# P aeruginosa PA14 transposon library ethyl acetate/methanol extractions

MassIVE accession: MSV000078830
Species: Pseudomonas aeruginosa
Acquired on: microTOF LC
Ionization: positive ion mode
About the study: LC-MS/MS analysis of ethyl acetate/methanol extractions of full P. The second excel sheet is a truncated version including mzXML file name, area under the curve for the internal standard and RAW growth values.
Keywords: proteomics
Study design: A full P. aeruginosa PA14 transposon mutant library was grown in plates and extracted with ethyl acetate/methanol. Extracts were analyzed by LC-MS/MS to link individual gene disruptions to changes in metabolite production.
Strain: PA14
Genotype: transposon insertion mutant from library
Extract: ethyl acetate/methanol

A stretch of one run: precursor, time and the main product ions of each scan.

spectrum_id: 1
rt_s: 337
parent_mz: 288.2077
peakList:
  128.062: 5.8
  132.045: 5.8
  147.069: 4.6
  158.060: 11.2
  159.064: 7.4
  174.060: 4.9
  175.063: 57.9
  176.072: 13.0
  177.066: 4.8
  184.086: 4.8
  186.058: 100.0
  188.070: 23.8
  189.059: 6.7
  198.093: 8.2
  200.071: 10.2
  201.077: 11.7
  202.090: 4.6
  286.180: 86.3

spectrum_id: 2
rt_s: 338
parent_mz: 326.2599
peakList:
  136.997: 29.4
  146.028: 36.5
  159.075: 64.7
  168.091: 35.3
  172.079: 50.6
  184.076: 100.0
  185.077: 38.8
  187.102: 41.2
  190.026: 35.3
  191.029: 35.3
  199.102: 31.8
  203.097: 34.1
  207.031: 38.8
  209.091: 35.3
  213.110: 30.6
  224.021: 31.8
  236.006: 40.0
  245.061: 30.6

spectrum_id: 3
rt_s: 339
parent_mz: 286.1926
peakList:
  128.040: 8.8
  133.050: 9.0
  145.050: 14.1
  146.060: 23.4
  147.073: 14.9
  158.057: 17.6
  159.068: 12.0
  172.069: 8.5
  174.058: 28.7
  175.064: 100.0
  176.066: 8.5
  185.892: 8.2
  186.054: 81.9
  187.057: 20.7
  188.081: 8.5
  199.048: 9.3
  202.091: 30.6
  266.774: 13.8

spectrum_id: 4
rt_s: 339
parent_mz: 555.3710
peakList:
  127.011: 12.2
  187.059: 13.0
  211.135: 52.5
  237.149: 18.9
  239.163: 52.1
  255.221: 13.9
  313.098: 21.8
  314.106: 15.5
  357.189: 44.5
  358.191: 23.9
  359.186: 19.3
  385.215: 28.6
  407.275: 28.6
  409.292: 100.0
  410.295: 43.7
  411.213: 12.6
  465.248: 24.4
  553.335: 54.2

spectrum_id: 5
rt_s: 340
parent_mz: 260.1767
peakList:
  147.065: 23.3
  175.064: 100.0
  176.071: 8.9
  186.058: 12.8
  188.073: 32.8
  189.087: 19.4
  200.084: 20.0
  223.058: 15.0
  258.142: 14.5

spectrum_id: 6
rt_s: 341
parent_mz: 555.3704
peakList:
  169.048: 17.6
  186.092: 10.4
  187.059: 20.4
  211.134: 93.2
  239.156: 21.1
  286.173: 24.7
  288.198: 20.4
  313.099: 30.1
  357.191: 65.3
  358.198: 19.0
  371.208: 11.8
  385.222: 33.3
  386.223: 11.1
  409.295: 100.0
  410.295: 30.8
  411.209: 15.4
  465.270: 12.5
  553.336: 14.7

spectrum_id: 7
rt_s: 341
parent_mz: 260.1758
peakList:
  134.000: 20.7
  145.088: 15.7
  147.067: 23.5
  162.056: 10.1
  172.089: 11.1
  175.063: 100.0
  176.066: 31.3
  186.059: 19.4
  188.073: 11.1
  200.075: 12.9

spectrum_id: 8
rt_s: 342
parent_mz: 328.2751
peakList:
  147.030: 8.1
  158.065: 7.6
  159.071: 50.6
  160.078: 5.3
  172.084: 17.8
  173.086: 10.6
  175.054: 5.8
  182.063: 8.3
  183.070: 8.3
  184.077: 49.2
  185.085: 21.5
  186.089: 8.8
  188.063: 6.5
  189.052: 6.7
  198.087: 14.5
  213.110: 5.8
  256.159: 5.5
  326.249: 100.0

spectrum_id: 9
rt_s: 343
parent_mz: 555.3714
peakList:
  169.054: 11.7
  170.080: 7.9
  211.129: 65.9
  239.167: 17.7
  240.158: 11.5
  270.189: 12.7
  286.176: 13.6
  287.861: 7.6
  313.103: 7.4
  327.115: 8.8
  357.188: 61.3
  358.191: 11.9
  385.218: 39.6
  407.392: 7.4
  409.292: 100.0
  410.295: 28.2
  437.218: 9.1
  535.316: 7.6

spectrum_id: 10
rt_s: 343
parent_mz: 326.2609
peakList:
  143.084: 18.6
  144.046: 16.2
  146.026: 32.9
  159.069: 79.6
  168.075: 43.1
  172.075: 100.0
  173.086: 14.4
  184.078: 70.7
  185.083: 53.9
  186.090: 18.6
  187.094: 21.6
  193.025: 23.3
  198.075: 22.2
  199.093: 15.6
  212.115: 16.2
  227.103: 16.8
  255.119: 24.5
  256.139: 15.0

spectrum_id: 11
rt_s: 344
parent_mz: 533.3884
peakList:
  85.100: 4.3
  97.072: 11.5
  98.064: 4.4
  111.113: 17.2
  135.118: 12.9
  136.122: 7.9
  143.015: 10.7
  153.130: 100.0
  154.134: 4.8
  163.148: 46.9
  164.156: 5.6
  171.140: 44.1
  172.139: 4.7
  173.144: 5.4
  181.159: 95.0
  199.171: 37.2
  200.177: 5.0
  531.397: 9.3

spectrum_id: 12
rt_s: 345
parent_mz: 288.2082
peakList:
  118.066: 5.9
  132.045: 5.2
  134.066: 5.0
  146.062: 10.5
  147.068: 5.3
  173.069: 5.2
  175.063: 100.0
  176.068: 17.1
  186.056: 45.7
  188.074: 22.6
  189.078: 7.2
  200.070: 4.8
  202.090: 12.8
  204.125: 5.5
  210.087: 5.0
  215.096: 6.0
  262.327: 5.5
  286.183: 75.5

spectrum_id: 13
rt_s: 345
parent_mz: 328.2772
peakList:
  146.026: 17.1
  159.066: 48.8
  164.034: 19.5
  168.083: 31.7
  169.092: 29.3
  172.081: 78.8
  184.077: 35.8
  186.092: 45.5
  200.083: 17.1
  203.025: 17.9
  209.081: 17.1
  227.093: 26.8
  237.133: 17.1
  245.110: 27.6
  255.119: 26.8
  260.245: 24.4
  272.215: 17.1
  326.244: 100.0

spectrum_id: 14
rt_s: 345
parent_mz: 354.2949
peakList:
  123.119: 38.5
  159.068: 87.9
  168.083: 34.1
  172.081: 61.5
  173.086: 26.4
  186.090: 100.0
  189.008: 39.6
  219.115: 26.4
  352.276: 56.0

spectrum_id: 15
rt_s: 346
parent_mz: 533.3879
peakList:
  83.048: 7.7
  97.090: 13.2
  107.083: 11.2
  108.085: 7.9
  111.114: 11.4
  135.117: 35.3
  153.129: 100.0
  163.146: 46.9
  164.151: 9.5
  167.142: 10.5
  171.139: 46.8
  172.139: 14.8
  181.159: 60.2
  182.162: 19.3
  189.148: 15.6
  199.169: 42.4
  200.176: 9.1
  531.387: 8.5

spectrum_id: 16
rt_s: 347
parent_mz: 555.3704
peakList:
  169.040: 10.5
  187.059: 9.2
  207.022: 7.5
  211.132: 78.3
  212.133: 12.9
  221.149: 7.5
  239.160: 42.1
  311.120: 7.7
  313.098: 10.7
  357.189: 90.5
  358.197: 35.2
  359.191: 9.2
  385.220: 44.4
  409.294: 100.0
  410.295: 40.1
  411.203: 21.5
  456.669: 7.5
  535.348: 8.2

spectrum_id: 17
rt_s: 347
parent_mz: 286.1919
peakList:
  133.050: 6.1
  146.066: 13.1
  147.068: 24.2
  158.065: 6.1
  164.058: 10.4
  174.058: 16.3
  175.064: 100.0
  176.076: 17.0
  186.057: 39.1
  188.071: 34.2
  189.080: 5.9
  198.092: 7.5
  200.073: 17.9
  201.084: 5.7
  210.096: 6.6
  214.095: 11.1
  265.142: 6.1
  284.338: 6.8

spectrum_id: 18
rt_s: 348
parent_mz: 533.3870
peakList:
  79.055: 4.4
  83.084: 13.2
  93.070: 5.3
  97.075: 4.8
  111.085: 4.7
  135.118: 34.7
  136.121: 7.5
  139.111: 4.7
  153.128: 100.0
  154.130: 19.3
  163.149: 73.8
  164.149: 14.8
  171.139: 49.8
  181.159: 66.1
  182.162: 12.7
  189.148: 5.7
  199.169: 41.7
  200.171: 9.1

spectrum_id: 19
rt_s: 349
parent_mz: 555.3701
peakList:
  129.059: 5.2
  169.048: 7.1
  187.056: 5.3
  211.132: 67.8
  212.130: 6.0
  239.165: 33.5
  332.056: 4.6
  350.279: 4.5
  357.188: 90.5
  358.190: 10.2
  385.224: 20.7
  386.219: 4.7
  409.293: 100.0
  410.297: 25.0
  411.204: 8.9
  411.302: 5.0
  463.064: 4.7
  474.879: 4.6

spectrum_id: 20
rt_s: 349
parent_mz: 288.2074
peakList:
  104.048: 16.5
  120.104: 7.7
  129.059: 8.8
  144.046: 9.4
  146.063: 37.2
  147.071: 23.3
  158.059: 8.8
  160.074: 10.8
  174.061: 19.6
  175.063: 96.0
  176.069: 29.3
  186.057: 91.2
  187.061: 18.2
  188.072: 49.7
  202.088: 12.5
  258.193: 9.7
  268.181: 7.7
  286.181: 100.0

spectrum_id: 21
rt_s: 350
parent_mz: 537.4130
peakList:
  79.055: 10.9
  80.066: 13.3
  98.064: 14.0
  107.089: 10.5
  109.101: 11.2
  111.114: 20.0
  115.079: 13.0
  135.121: 16.5
  153.129: 100.0
  154.138: 21.4
  155.129: 11.2
  163.149: 34.7
  164.155: 29.5
  165.170: 14.7
  181.156: 42.1
  182.166: 26.0
  200.170: 14.0
  312.177: 10.9

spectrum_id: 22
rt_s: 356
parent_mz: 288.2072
peakList:
  128.062: 7.4
  134.059: 7.6
  146.063: 12.2
  159.064: 6.5
  161.068: 6.0
  174.057: 11.1
  175.063: 86.6
  176.071: 12.4
  185.090: 6.5
  186.055: 65.9
  187.060: 26.9
  188.074: 37.3
  189.078: 7.4
  200.078: 18.0
  212.069: 6.5
  214.099: 10.4
  241.066: 6.2
  286.184: 100.0

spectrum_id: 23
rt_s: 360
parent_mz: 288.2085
peakList:
  130.067: 5.5
  133.050: 4.3
  147.068: 23.6
  161.075: 5.9
  162.061: 4.5
  173.085: 4.8
  174.060: 10.2
  175.066: 23.4
  183.070: 6.6
  185.078: 5.2
  186.060: 23.0
  187.067: 5.2
  188.075: 8.2
  192.060: 5.9
  198.100: 5.4
  214.082: 5.5
  244.143: 4.8
  286.182: 100.0

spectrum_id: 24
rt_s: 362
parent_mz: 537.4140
peakList:
  193.104: 89.3
  197.120: 100.0
  239.110: 89.3
  312.301: 82.2
  369.214: 64.3
  407.263: 67.9

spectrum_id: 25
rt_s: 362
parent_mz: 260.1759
peakList:
  146.062: 28.0
  147.084: 19.5
  159.076: 19.5
  174.102: 28.8
  175.064: 100.0
  185.085: 20.3
  186.058: 18.7
  188.076: 30.5
  201.086: 16.1
  244.163: 25.4

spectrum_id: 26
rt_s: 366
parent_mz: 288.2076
peakList:
  146.067: 25.0
  154.067: 6.0
  158.065: 5.8
  159.068: 12.6
  172.075: 14.1
  175.063: 100.0
  176.065: 10.4
  186.058: 62.5
  187.061: 8.9
  188.072: 31.5
  191.090: 8.3
  199.093: 6.2
  200.066: 6.2
  201.104: 6.4
  214.078: 6.2
  245.140: 6.2
  286.018: 7.5
  286.181: 58.8

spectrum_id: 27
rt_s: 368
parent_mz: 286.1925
peakList:
  130.067: 12.6
  134.059: 12.6
  146.063: 21.8
  147.071: 11.1
  159.068: 9.2
  162.048: 8.8
  174.057: 19.5
  175.063: 100.0
  176.069: 14.1
  183.070: 9.5
  186.055: 88.9
  187.060: 10.7
  188.069: 35.1
  199.028: 10.7
  201.095: 8.8
  202.081: 12.2
  216.144: 8.4
  284.325: 8.8

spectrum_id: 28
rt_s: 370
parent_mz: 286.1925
peakList:
  110.946: 13.0
  119.072: 11.9
  144.046: 11.5
  146.065: 17.5
  158.057: 10.4
  159.116: 11.5
  175.063: 61.7
  176.070: 13.8
  186.055: 100.0
  187.061: 17.1
  188.074: 32.0
  189.079: 16.7
  190.078: 10.4
  198.087: 10.4
  202.086: 12.6
  214.088: 12.3
  215.096: 12.3
  284.292: 13.0

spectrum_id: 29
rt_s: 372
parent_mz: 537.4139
peakList:
  119.086: 100.0
  269.175: 78.4
  314.095: 67.5
  535.024: 56.8

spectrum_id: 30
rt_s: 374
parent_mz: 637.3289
peakList:
  121.098: 6.3
  141.071: 8.2
  147.118: 19.5
  227.044: 5.7
  228.055: 8.5
  239.050: 24.7
  257.048: 6.0
  337.024: 96.2
  338.034: 5.7
  391.080: 6.3
  393.091: 35.4
  394.091: 13.8
  469.120: 17.5
  525.176: 29.4
  526.184: 14.1
  581.248: 100.0
  582.249: 32.9
  583.250: 10.9

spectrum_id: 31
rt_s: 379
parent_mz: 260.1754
peakList:
  147.067: 60.7
  160.074: 29.9
  174.056: 17.9
  175.059: 100.0
  176.059: 41.9
  186.053: 22.2
  188.076: 17.9
  198.106: 17.9
  200.118: 17.9
  202.091: 26.5
  258.149: 41.9

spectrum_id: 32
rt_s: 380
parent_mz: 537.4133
peakList:
  159.076: 73.2
  175.062: 53.6
  340.319: 68.3
  369.213: 100.0

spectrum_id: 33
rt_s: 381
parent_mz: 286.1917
peakList:
  146.063: 31.3
  147.070: 47.2
  170.072: 9.9
  172.073: 17.2
  173.093: 9.9
  174.055: 15.9
  175.060: 83.7
  176.067: 13.7
  186.056: 100.0
  188.073: 44.6
  199.040: 9.4
  202.091: 18.5
  203.089: 15.9
  204.098: 12.0
  210.097: 14.2
  216.098: 14.6
  230.187: 10.3
  232.155: 15.0

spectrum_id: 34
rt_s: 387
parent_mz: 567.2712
peakList:
  83.083: 6.1
  95.083: 7.2
  97.095: 7.9
  135.117: 5.6
  161.967: 7.0
  181.204: 5.6
  247.236: 9.9
  265.256: 10.8
  266.160: 9.7
  267.014: 6.8
  280.042: 6.5
  284.164: 5.9
  294.063: 100.0
  295.071: 7.9
  296.215: 6.1
  368.349: 9.3
  400.067: 6.8
  513.079: 10.4

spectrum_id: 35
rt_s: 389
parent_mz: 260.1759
peakList:
  146.058: 10.6
  147.071: 23.9
  159.076: 6.8
  172.073: 7.7
  174.061: 7.7
  175.066: 100.0
  186.083: 11.3
  188.076: 23.9
  189.079: 13.2
  200.112: 8.1
  202.091: 9.4
  244.184: 6.8
  258.164: 9.4

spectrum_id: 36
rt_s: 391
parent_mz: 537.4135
peakList:
  161.141: 68.6
  257.273: 100.0
  312.234: 80.0
  323.243: 60.0
  354.204: 68.6
  496.285: 71.4
  535.363: 57.1

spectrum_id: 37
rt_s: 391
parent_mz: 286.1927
peakList:
  118.080: 10.9
  146.066: 8.9
  147.061: 8.3
  162.048: 10.6
  164.156: 8.3
  174.059: 12.3
  175.066: 94.5
  176.071: 14.6
  184.078: 8.6
  185.077: 8.0
  186.056: 100.0
  187.055: 17.7
  188.069: 16.9
  189.078: 8.3
  214.084: 9.4
  223.239: 10.0
  258.142: 8.6
  284.207: 13.1

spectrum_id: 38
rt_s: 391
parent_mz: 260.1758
peakList:
  144.046: 17.6
  147.068: 31.8
  158.819: 19.4
  159.060: 19.4
  175.061: 100.0
  176.073: 24.1
  185.068: 16.5
  186.093: 17.6
  188.074: 43.5
  189.078: 14.1
  211.096: 12.9
  230.110: 17.1

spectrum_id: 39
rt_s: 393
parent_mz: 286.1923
peakList:
  132.038: 10.5
  134.052: 9.5
  145.050: 8.9
  162.056: 9.5
  169.076: 10.1
  174.052: 11.1
  175.063: 100.0
  176.063: 8.9
  186.058: 72.6
  187.059: 23.7
  188.072: 83.0
  189.072: 20.0
  198.088: 7.1
  201.082: 11.1
  202.081: 13.8
  215.087: 8.0
  266.275: 8.9
  284.301: 16.9

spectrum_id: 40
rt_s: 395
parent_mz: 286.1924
peakList:
  117.057: 12.7
  146.061: 8.0
  147.068: 14.8
  158.061: 9.0
  159.068: 25.6
  172.073: 6.8
  174.052: 12.4
  175.062: 100.0
  184.081: 11.7
  186.055: 74.7
  187.059: 17.0
  188.068: 16.1
  199.058: 8.3
  200.066: 9.0
  214.097: 9.3
  276.163: 7.1
  282.201: 8.6
  284.300: 18.8

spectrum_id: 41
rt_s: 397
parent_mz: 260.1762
peakList:
  146.061: 22.5
  147.067: 34.3
  148.066: 11.1
  159.071: 7.9
  175.061: 100.0
  176.058: 9.3
  186.057: 11.4
  188.083: 8.9
  189.087: 9.6
  190.081: 15.0
  202.090: 10.7
  258.157: 11.4

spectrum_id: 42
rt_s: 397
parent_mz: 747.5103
peakList:
  260.152: 5.0
  265.255: 6.8
  286.175: 7.3
  289.202: 12.3
  311.276: 6.8
  329.146: 6.8
  385.234: 100.0
  386.234: 35.2
  386.403: 6.5
  387.239: 7.3
  577.522: 14.8
  578.529: 5.3

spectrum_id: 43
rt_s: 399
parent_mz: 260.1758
peakList:
  130.067: 8.9
  132.088: 7.0
  146.062: 28.8
  147.065: 19.6
  148.074: 11.8
  159.067: 11.1
  160.074: 8.5
  174.051: 10.7
  175.061: 100.0
  186.055: 13.7
  188.067: 10.7
  200.074: 7.7
  201.104: 9.6
  202.081: 7.4
  204.106: 10.7

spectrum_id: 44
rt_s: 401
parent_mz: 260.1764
peakList:
  133.053: 16.4
  145.042: 14.6
  146.060: 42.3
  147.076: 17.8
  162.064: 15.5
  172.081: 15.5
  175.063: 100.0
  186.057: 21.1
  188.070: 43.2
  201.076: 9.4
  258.156: 23.0

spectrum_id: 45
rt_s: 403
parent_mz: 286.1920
peakList:
  132.052: 9.9
  146.057: 6.4
  147.066: 21.4
  159.073: 7.4
  160.066: 8.1
  174.051: 13.2
  175.063: 100.0
  176.069: 13.7
  184.068: 7.9
  186.054: 94.4
  187.053: 7.1
  188.071: 39.4
  200.083: 6.6
  201.081: 7.4
  203.870: 6.1
  242.165: 6.6
  268.160: 8.1
  284.302: 9.2

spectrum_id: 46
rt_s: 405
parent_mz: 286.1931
peakList:
  116.052: 7.8
  145.142: 6.9
  146.064: 27.0
  147.070: 20.4
  148.067: 6.6
  159.067: 10.4
  160.082: 6.9
  172.072: 9.7
  174.054: 8.5
  175.064: 29.9
  184.080: 11.1
  186.057: 100.0
  187.061: 8.1
  188.067: 25.6
  189.075: 14.7
  200.073: 25.8
  202.076: 9.5
  284.297: 7.8

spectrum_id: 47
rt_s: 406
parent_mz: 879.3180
peakList:
  172.117: 32.4
  175.112: 6.0
  198.967: 9.7
  203.051: 6.8
  265.952: 7.5
  271.185: 6.0
  286.040: 7.2
  287.179: 6.5
  288.039: 7.7
  365.105: 8.2
  471.104: 100.0
  472.110: 16.9
  473.101: 30.9
  474.111: 8.2
  475.115: 6.0
  492.216: 5.8
  505.326: 6.0
  621.291: 8.7

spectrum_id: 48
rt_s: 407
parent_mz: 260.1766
peakList:
  93.062: 7.8
  147.068: 34.1
  162.056: 6.3
  174.085: 6.1
  175.065: 100.0
  176.065: 22.0
  186.051: 15.5
  187.059: 8.3
  188.070: 5.4
  189.072: 4.7
  190.087: 6.3
  190.826: 5.6
  258.178: 7.0

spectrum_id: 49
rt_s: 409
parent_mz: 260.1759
peakList:
  146.061: 24.3
  147.069: 29.0
  148.075: 9.7
  159.065: 5.0
  170.064: 6.5
  172.081: 25.9
  175.063: 100.0
  176.076: 6.9
  186.071: 6.5
  187.062: 24.0
  188.074: 16.2
  189.078: 15.0
  200.075: 6.9
  202.091: 6.2
  230.120: 6.5

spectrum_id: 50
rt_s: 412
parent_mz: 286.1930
peakList:
  133.050: 6.1
  146.063: 17.4
  147.071: 5.7
  154.059: 6.3
  172.073: 13.3
  173.086: 5.7
  175.064: 62.2
  176.065: 13.9
  186.057: 100.0
  187.059: 7.9
  188.070: 45.3
  189.077: 14.1
  198.096: 4.6
  200.070: 4.8
  230.119: 4.8
  241.224: 5.9
  267.107: 6.5
  284.298: 6.1

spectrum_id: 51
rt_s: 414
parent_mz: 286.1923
peakList:
  146.062: 17.2
  147.068: 43.2
  154.067: 10.8
  162.048: 7.6
  168.102: 8.6
  174.053: 16.9
  175.065: 79.6
  176.071: 6.4
  183.061: 6.4
  184.079: 9.8
  186.056: 100.0
  187.060: 18.2
  188.076: 30.9
  195.770: 10.3
  200.071: 8.4
  212.068: 7.4
  229.105: 6.6
  278.922: 6.6

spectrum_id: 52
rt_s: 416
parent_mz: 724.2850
peakList:
  333.030: 4.8
  335.038: 5.4
  349.072: 4.1
  359.049: 4.4
  382.056: 5.2
  399.083: 9.2
  415.114: 7.9
  627.167: 7.0
  667.194: 18.1
  668.202: 4.5
  669.194: 11.8
  683.232: 100.0
  684.237: 33.9
  685.231: 49.3
  685.436: 4.0
  686.229: 13.8

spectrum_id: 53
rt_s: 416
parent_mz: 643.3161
peakList:
  241.056: 87.1
  281.120: 64.5
  282.115: 100.0
  283.268: 87.1
  284.271: 71.0
  286.176: 87.1
  311.288: 71.0
  375.161: 74.2
  569.423: 90.3

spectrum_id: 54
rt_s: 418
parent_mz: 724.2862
peakList:
  333.024: 5.5
  349.064: 5.6
  359.056: 6.0
  399.086: 4.9
  415.109: 10.2
  667.202: 7.7
  668.213: 4.7
  683.232: 100.0
  684.228: 25.7
  685.234: 27.6
  686.246: 8.4

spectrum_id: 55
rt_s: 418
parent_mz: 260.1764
peakList:
  146.058: 13.0
  162.056: 10.1
  173.078: 13.0
  175.066: 100.0
  176.072: 11.6
  183.071: 10.1
  186.085: 14.5
  187.068: 15.5
  188.076: 13.0
  200.120: 9.7
  201.113: 10.6
  214.097: 13.0
  216.117: 13.5
  226.144: 12.1
  230.149: 13.0
  258.150: 37.7

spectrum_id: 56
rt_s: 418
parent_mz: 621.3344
peakList:
  159.084: 22.0
  205.043: 14.3
  223.054: 100.0
  227.046: 14.0
  271.214: 19.9
  279.115: 57.3
  280.120: 18.9
  286.198: 11.5
  297.124: 23.4
  335.187: 25.5
  377.077: 12.6
  425.971: 12.6
  433.157: 11.2
  453.124: 89.5
  509.186: 76.6
  510.190: 12.9
  528.337: 12.9
  565.247: 15.0

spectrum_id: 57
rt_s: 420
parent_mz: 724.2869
peakList:
  351.068: 5.8
  359.030: 4.8
  399.081: 4.5
  403.109: 5.3
  415.114: 9.7
  416.107: 4.2
  417.106: 6.3
  433.119: 4.2
  667.202: 19.6
  669.201: 4.9
  683.237: 100.0
  684.241: 21.9
  685.237: 41.6
  686.232: 7.3

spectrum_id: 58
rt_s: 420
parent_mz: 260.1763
peakList:
  146.061: 15.9
  147.069: 7.8
  160.067: 9.0
  174.067: 9.0
  175.067: 100.0
  176.066: 14.7
  186.059: 21.1
  187.060: 9.5
  188.073: 36.7
  189.066: 8.7
  200.067: 6.6
  201.847: 5.5
  203.089: 9.0
  258.140: 6.1

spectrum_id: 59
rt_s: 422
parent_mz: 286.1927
peakList:
  132.045: 8.4
  146.063: 14.0
  147.068: 12.3
  174.051: 15.9
  175.066: 89.9
  176.073: 34.9
  185.079: 7.5
  186.056: 100.0
  187.063: 7.7
  188.070: 36.6
  198.088: 7.5
  199.071: 9.6
  200.071: 11.1
  201.077: 11.3
  202.088: 10.6
  215.087: 8.9
  216.072: 7.2
  250.136: 12.1

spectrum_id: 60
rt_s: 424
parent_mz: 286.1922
peakList:
  118.149: 6.6
  140.058: 5.3
  145.081: 5.8
  146.060: 6.9
  159.071: 9.5
  162.056: 12.8
  172.071: 7.3
  174.052: 9.7
  175.063: 67.8
  179.005: 7.1
  183.165: 7.3
  184.077: 5.8
  186.056: 100.0
  187.063: 20.3
  188.073: 24.5
  189.082: 17.2
  202.086: 9.9
  216.098: 5.7
